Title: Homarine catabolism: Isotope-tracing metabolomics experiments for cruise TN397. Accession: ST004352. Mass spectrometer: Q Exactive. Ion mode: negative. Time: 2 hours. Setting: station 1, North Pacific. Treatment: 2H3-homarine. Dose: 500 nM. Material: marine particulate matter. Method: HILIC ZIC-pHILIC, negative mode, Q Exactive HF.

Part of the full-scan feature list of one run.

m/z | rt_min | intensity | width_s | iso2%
61.0271 | 21.61 | 7.4e4 | 14 | -
61.0088 | 21.61 | 5.9e4 | 9 | -
214.0812 | 21.64 | 6.5e4 | 8 | -
189.0777 | 21.68 | 4.4e4 | 20 | -
61.0166 | 21.75 | 5.3e5 | 10 | -
61.0173 | 21.75 | 3.5e5 | 19 | -
122.0348 | 21.77 | 1.3e5 | 6 | -
65.9973 | 21.79 | 5.5e4 | 7 | -
103.0389 | 21.79 | 5.1e4 | 47 | -
123.0189 | 21.79 | 4.0e4 | 12 | -
214.9334 | 21.82 | 7.0e4 | 51 | -
144.0557 | 21.82 | 4.7e4 | 11 | -
129.0911 | 21.83 | 9.6e4 | 76 | -
186.0778 | 21.83 | 4.8e4 | 8 | -
283.2645 | 21.83 | 4.1e4 | 31 | -
61.0086 | 21.87 | 6.3e4 | 27 | -
213.0736 | 21.90 | 9.5e4 | 24 | -
72.9919 | 21.93 | 4.8e4 | 47 | -
122.0348 | 21.94 | 1.4e5 | 12 | -
119.0240 | 21.94 | 4.9e4 | 10 | -
61.0166 | 21.98 | 4.3e5 | 9 | -
61.0174 | 22.01 | 2.8e5 | 9 | -
61.0011 | 22.16 | 3.6e5 | 16 | -
122.0348 | 22.18 | 1.2e5 | 15 | -
124.0505 | 22.18 | 9.9e4 | 8 | -
148.1124 | 22.23 | 4.2e4 | 10 | -
211.9119 | 22.24 | 4.4e4 | 5 | -
61.0270 | 22.27 | 7.7e4 | 30 | -
144.9745 | 22.27 | 4.1e4 | 52 | -
92.0242 | 22.31 | 1.8e5 | 9 | -
124.0504 | 22.31 | 1.3e5 | 7 | -
137.9396 | 22.37 | 9.8e4 | 45 | -
61.0015 | 22.38 | 2.0e5 | 7 | -
124.0504 | 22.38 | 8.8e4 | 9 | -
67.0289 | 22.40 | 4.5e4 | 12 | -
61.0270 | 22.48 | 6.4e4 | 13 | -
61.0100 | 22.49 | 7.0e4 | 6 | -
122.0348 | 22.51 | 1.2e5 | 6 | -
61.0087 | 22.53 | 8.7e4 | 17 | -
82.9598 | 22.53 | 4.6e4 | 11 | -
213.0735 | 22.56 | 9.5e4 | 13 | -
102.0549 | 22.60 | 4.3e4 | 75 | -
61.0270 | 22.62 | 7.1e4 | 29 | -
143.0704 | 22.65 | 4.6e4 | 49 | -
61.0024 | 22.70 | 8.4e4 | 8 | -
122.0347 | 22.71 | 1.6e5 | 7 | -
120.0556 | 22.73 | 1.2e5 | 47 | -
127.0502 | 22.73 | 4.8e4 | 58 | -
134.0714 | 22.73 | 4.0e4 | 13 | -
91.0290 | 22.75 | 3.8e5 | 89 | -
215.0094 | 22.75 | 5.4e4 | 24 | -
212.2357 | 22.75 | 4.9e4 | 17 | -
80.9640 | 22.76 | 5.2e5 | 7 | -
61.0174 | 22.76 | 4.0e5 | 8 | -
211.9119 | 22.76 | 4.6e4 | 6 | -
61.0087 | 22.82 | 8.3e4 | 29 | -
122.0349 | 22.84 | 2.3e5 | 7 | -
61.0031 | 22.84 | 9.7e4 | 9 | -
80.9640 | 22.90 | 5.2e5 | 9 | -
91.0290 | 22.90 | 4.1e5 | 9 | -
111.0553 | 22.98 | 1.2e5 | 25 | -
122.0348 | 23.00 | 2.2e5 | 6 | -
108.0192 | 23.00 | 1.2e5 | 19 | -
61.0271 | 23.03 | 9.0e4 | 26 | -
122.0349 | 23.08 | 3.0e5 | 8 | -
91.0290 | 23.09 | 5.5e5 | 10 | -
213.0736 | 23.11 | 9.0e4 | 16 | -
312.8756 | 23.11 | 4.9e4 | 8 | -
263.9119 | 23.11 | 4.5e4 | 25 | -
191.9751 | 23.14 | 7.9e4 | 52 | -
174.9404 | 23.14 | 5.4e4 | 24 | -
82.9598 | 23.14 | 4.6e4 | 8 | -
61.0020 | 23.15 | 1.4e5 | 6 | -
61.9981 | 23.15 | 7.8e4 | 28 | -
283.8802 | 23.15 | 4.1e4 | 22 | -
130.0400 | 23.19 | 1.4e5 | 20 | -
271.9007 | 23.19 | 5.6e4 | 17 | -
122.0349 | 23.20 | 4.5e5 | 7 | -
133.0508 | 23.20 | 1.4e5 | 5 | -
114.0186 | 23.20 | 1.3e5 | 24 | -
119.0604 | 23.20 | 4.3e4 | 16 | -
61.0174 | 23.25 | 4.3e5 | 5 | -
133.9841 | 23.25 | 1.6e5 | 56 | -
192.9719 | 23.25 | 8.2e4 | 47 | -
100.0028 | 23.26 | 8.7e4 | 13 | -
208.9496 | 23.28 | 8.3e4 | 30 | -
190.9181 | 23.28 | 7.1e4 | 67 | -
150.9586 | 23.29 | 1.0e5 | 37 | -
129.0295 | 23.29 | 8.3e4 | 24 | -
92.0242 | 23.31 | 4.8e5 | 18 | -
61.0174 | 23.34 | 4.2e5 | 11 | -
61.0013 | 23.34 | 2.6e5 | 4 | -
211.9120 | 23.39 | 4.8e4 | 7 | -
99.0552 | 23.42 | 5.3e4 | 13 | -
107.0433 | 23.43 | 2.5e5 | 28 | -
228.0885 | 23.43 | 4.6e4 | 7 | -
227.0577 | 23.43 | 4.5e4 | 11 | -
200.0574 | 23.43 | 4.4e4 | 8 | -
116.9275 | 23.47 | 2.3e5 | 40 | -
61.0050 | 23.47 | 7.2e4 | 8 | -
